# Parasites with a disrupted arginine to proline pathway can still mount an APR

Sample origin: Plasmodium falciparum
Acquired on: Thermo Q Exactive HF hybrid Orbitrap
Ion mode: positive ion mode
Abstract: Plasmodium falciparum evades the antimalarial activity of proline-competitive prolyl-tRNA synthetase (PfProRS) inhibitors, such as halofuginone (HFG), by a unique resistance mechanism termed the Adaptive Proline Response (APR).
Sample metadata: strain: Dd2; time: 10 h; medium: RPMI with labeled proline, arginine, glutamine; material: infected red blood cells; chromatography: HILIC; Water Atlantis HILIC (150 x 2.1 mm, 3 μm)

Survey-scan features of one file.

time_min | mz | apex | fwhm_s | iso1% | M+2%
5.71 | 298.346 | 5.2e5 | 6 | - | -
5.71 | 577.518 | 4.0e5 | 4 | 41 | -
5.71 | 79.837 | 4.0e5 | 3 | - | -
5.72 | 79.836 | 6.4e5 | 3 | - | -
5.72 | 79.612 | 3.2e5 | 4 | - | -
5.73 | 715.509 | 2.0e6 | 4 | - | -
5.74 | 704.521 | 1.3e6 | 4 | 40 | -
5.74 | 102.128 | 3.8e5 | 7 | - | -
5.74 | 141.000 | 5.8e5 | 3 | - | -
5.74 | 702.505 | 3.7e5 | 4 | 45 | -
5.76 | 688.490 | 9.8e5 | 3 | 46 | -
5.76 | 143.118 | 3.5e5 | 3 | - | -
5.76 | 692.522 | 8.0e5 | 3 | 49 | 11
5.76 | 686.474 | 5.3e5 | 3 | 43 | -
5.77 | 172.133 | 7.3e5 | 2 | - | -
5.77 | 270.315 | 3.4e5 | 5 | - | -
5.77 | 74.096 | 5.4e5 | 4 | - | -
5.78 | 339.288 | 7.0e5 | 4 | 25 | -
5.78 | 195.088 | 9.0e5 | 9 | - | -
5.78 | 662.474 | 6.7e5 | 3 | 42 | -
5.79 | 330.299 | 7.6e5 | 15 | - | -
5.79 | 141.000 | 5.4e5 | 2 | - | -
5.80 | 788.542 | 2.0e6 | 5 | 45 | -
5.80 | 143.118 | 3.6e5 | 1 | - | -
5.80 | 787.529 | 3.3e5 | 5 | - | -
5.80 | 158.027 | 1.7e6 | 2 | - | -
5.80 | 790.558 | 8.0e5 | 4 | 44 | -
5.80 | 593.441 | 4.3e5 | 4 | 73 | -
5.81 | 202.216 | 7.3e5 | 4 | 14 | -
5.81 | 786.526 | 7.2e5 | 5 | - | -
5.81 | 102.128 | 4.1e5 | 3 | - | -
5.82 | 196.169 | 3.0e6 | 7 | - | -
5.82 | 172.133 | 7.6e5 | 3 | - | -
5.82 | 74.096 | 6.0e5 | 4 | - | -
5.82 | 328.320 | 4.5e5 | 5 | 24 | -
5.83 | 141.000 | 6.3e5 | 2 | - | -
5.83 | 732.552 | 1.2e6 | 4 | 41 | 11
5.83 | 762.526 | 6.3e5 | 4 | 44 | -
5.83 | 299.161 | 4.9e5 | 4 | 15 | -
5.84 | 195.088 | 8.1e5 | 2 | - | -
